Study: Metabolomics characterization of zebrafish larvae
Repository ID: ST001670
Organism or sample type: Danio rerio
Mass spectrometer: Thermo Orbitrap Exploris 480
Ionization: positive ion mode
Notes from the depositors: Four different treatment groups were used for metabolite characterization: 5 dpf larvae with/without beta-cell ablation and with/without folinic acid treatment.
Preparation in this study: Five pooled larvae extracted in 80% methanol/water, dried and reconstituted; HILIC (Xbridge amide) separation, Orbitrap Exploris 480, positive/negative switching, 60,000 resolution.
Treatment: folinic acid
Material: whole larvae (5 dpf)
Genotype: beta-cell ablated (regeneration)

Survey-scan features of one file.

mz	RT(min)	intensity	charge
339.217	2.35	9.5e4	-
207.174	2.35	8.9e4	-
191.143	2.35	8.7e4	-
121.101	2.35	8.5e4	-
326.269	2.35	8.4e4	-
191.179	2.35	8.3e4	-
149.132	2.35	8.2e4	-
274.165	2.36	7.8e5	1
297.082	2.36	7.5e5	1
368.264	2.36	7.0e5	1
223.064	2.36	6.4e5	-
312.253	2.36	4.3e5	1
242.212	2.36	4.3e5	-
226.180	2.36	3.8e5	-
193.159	2.36	3.8e5	-
173.154	2.36	3.5e5	-
445.120	2.36	2.5e5	-
261.221	2.36	2.3e5	-
246.170	2.36	2.3e5	-
277.237	2.36	2.2e5	-
195.138	2.36	2.1e5	-
302.196	2.36	2.1e5	-
314.269	2.36	2.1e5	-
239.128	2.36	2.1e5	-
299.062	2.36	1.9e5	-
240.196	2.36	1.8e5	-
221.154	2.36	1.7e5	-
338.163	2.36	1.7e5	-
400.233	2.36	1.5e5	-
351.238	2.36	1.5e5	-
252.232	2.36	1.5e5	-
276.232	2.36	1.4e5	-
239.139	2.36	1.3e5	-
281.139	2.36	1.3e5	-
167.055	2.36	1.2e5	-
338.290	2.36	1.1e5	-
281.247	2.36	1.1e5	-
354.285	2.36	1.1e5	-
163.112	2.36	1.0e5	-
156.138	2.36	1.0e5	-
194.081	2.36	1.0e5	-
219.138	2.36	1.0e5	-
190.071	2.36	9.9e4	-
229.180	2.36	9.7e4	-
284.258	2.36	9.5e4	-
331.075	2.36	8.6e4	-
463.131	2.37	6.0e5	1
183.078	2.37	5.4e5	-
279.093	2.37	3.7e5	-
324.290	2.37	2.9e5	-
263.237	2.37	2.8e5	-
253.155	2.37	2.7e5	-
341.316	2.37	2.0e5	-
230.175	2.37	1.9e5	-
179.143	2.37	1.8e5	-
383.279	2.37	1.7e5	-
161.132	2.37	1.4e5	-
330.228	2.37	1.3e5	-
153.091	2.37	1.2e5	-
343.332	2.37	1.2e5	-
764.606	2.37	1.1e5	-
612.628	2.37	9.1e4	-
480.157	2.39	5.5e5	1
294.264	2.39	3.3e5	-
291.253	2.39	3.0e5	-
254.175	2.39	2.4e5	-
255.124	2.39	2.3e5	-
266.196	2.39	2.1e5	-
293.196	2.39	1.8e5	-
284.222	2.39	1.6e5	-
310.222	2.39	1.6e5	-
181.122	2.39	1.5e5	-
262.165	2.39	1.1e5	-
143.107	2.39	9.8e4	-
280.248	2.39	8.3e4	-
308.280	2.40	4.5e5	-
396.332	2.40	2.8e5	-
352.306	2.40	2.7e5	-
257.175	2.40	1.7e5	-
300.110	2.40	1.2e5	-
299.102	2.40	1.2e5	-
295.154	2.40	1.1e5	-
368.210	2.40	1.0e5	-
230.139	2.40	9.8e4	-
590.390	2.40	9.7e4	-
386.254	2.40	9.5e4	-
98.060	2.40	9.1e4	-
575.503	2.40	8.6e4	-
318.240	2.40	8.4e4	-
188.128	2.40	8.3e4	-
212.164	2.41	3.6e5	-
301.118	2.41	3.3e5	-
269.138	2.41	2.4e5	-
197.154	2.41	1.8e5	-
382.280	2.41	1.4e5	-
420.278	2.41	1.4e5	-
284.084	2.41	1.0e5	-
350.305	2.41	9.2e4	-
244.227	2.41	8.8e4	-
637.306	2.42	5.9e5	1
239.164	2.42	4.3e5	-
484.384	2.42	3.9e5	1
278.142	2.42	3.8e5	-
440.358	2.42	3.3e5	1
522.249	2.42	2.8e5	-
269.211	2.42	2.5e5	-
409.133	2.42	2.3e5	-
216.159	2.42	2.3e5	-
183.138	2.42	1.9e5	-
179.064	2.42	1.8e5	-
709.492	2.42	1.8e5	-
243.159	2.42	1.8e5	-
260.149	2.42	1.7e5	-
422.130	2.42	1.7e5	-
366.194	2.42	1.6e5	-
286.165	2.42	1.6e5	-
335.279	2.42	1.5e5	-
165.127	2.42	1.4e5	-
332.207	2.42	1.3e5	-
260.186	2.42	1.3e5	-
207.138	2.42	1.2e5	-
220.097	2.42	1.2e5	-
240.080	2.42	1.1e5	-
343.129	2.42	1.1e5	-
428.231	2.42	1.1e5	-
228.232	2.42	9.4e4	-
292.158	2.43	4.0e5	-
356.073	2.43	2.4e5	-
288.181	2.43	1.8e5	-
322.295	2.43	1.7e5	-
308.153	2.43	1.7e5	-
305.269	2.43	1.5e5	-
290.196	2.43	1.5e5	-
242.175	2.43	1.4e5	-
500.380	2.43	1.2e5	-
370.295	2.43	1.1e5	-
336.148	2.43	9.7e4	-
296.152	2.43	9.6e4	-
272.149	2.44	4.4e5	-
230.048	2.44	2.3e5	-
430.280	2.44	1.4e5	-
182.081	2.44	9.2e4	-
664.463	2.45	7.5e5	1
316.212	2.45	4.7e5	1
324.238	2.45	3.0e5	-
832.512	2.45	2.3e5	1
310.168	2.45	1.2e5	-
146.064	2.45	8.5e4	-
708.489	2.47	4.8e5	-
446.095	2.47	4.7e5	1
528.411	2.47	4.0e5	1
263.164	2.47	3.3e5	-
281.175	2.47	3.2e5	-
752.515	2.47	3.2e5	1
202.144	2.47	3.1e5	-
442.338	2.47	3.1e5	-
208.170	2.47	3.1e5	-
616.463	2.47	2.9e5	1
814.559	2.47	2.8e5	1
572.437	2.47	2.8e5	1
77.038	2.47	2.3e5	-
230.211	2.47	2.2e5	-
198.149	2.47	2.1e5	-
335.294	2.47	2.1e5	-
660.490	2.47	1.9e5	-
790.560	2.47	1.9e5	1
764.550	2.47	1.8e5	-
778.568	2.47	1.8e5	-
169.122	2.47	1.8e5	-
213.112	2.47	1.8e5	-
151.112	2.47	1.5e5	-
344.133	2.47	1.3e5	-
283.154	2.47	1.2e5	-
806.497	2.47	1.0e5	-
115.075	2.47	9.6e4	-
319.194	2.47	9.5e4	-
458.348	2.47	9.4e4	-
294.154	2.47	8.3e4	-
313.085	2.48	3.5e5	-
517.331	2.48	3.2e5	-
336.311	2.48	2.7e5	-
317.113	2.48	2.6e5	-
620.365	2.48	2.5e5	-
796.543	2.48	1.9e5	1
790.672	2.48	1.8e5	-
293.150	2.48	1.7e5	-
170.118	2.48	1.7e5	-
318.191	2.48	1.6e5	-
272.222	2.48	1.6e5	-
540.259	2.48	1.5e5	-
840.570	2.48	1.3e5	-
187.133	2.48	1.2e5	-
180.102	2.48	1.1e5	-
311.185	2.48	1.1e5	-
275.258	2.48	9.1e4	-
326.305	2.48	8.6e4	-
479.345	2.48	8.3e4	-
254.248	2.49	4.6e5	-
782.496	2.49	3.8e5	1
193.101	2.49	3.5e5	-
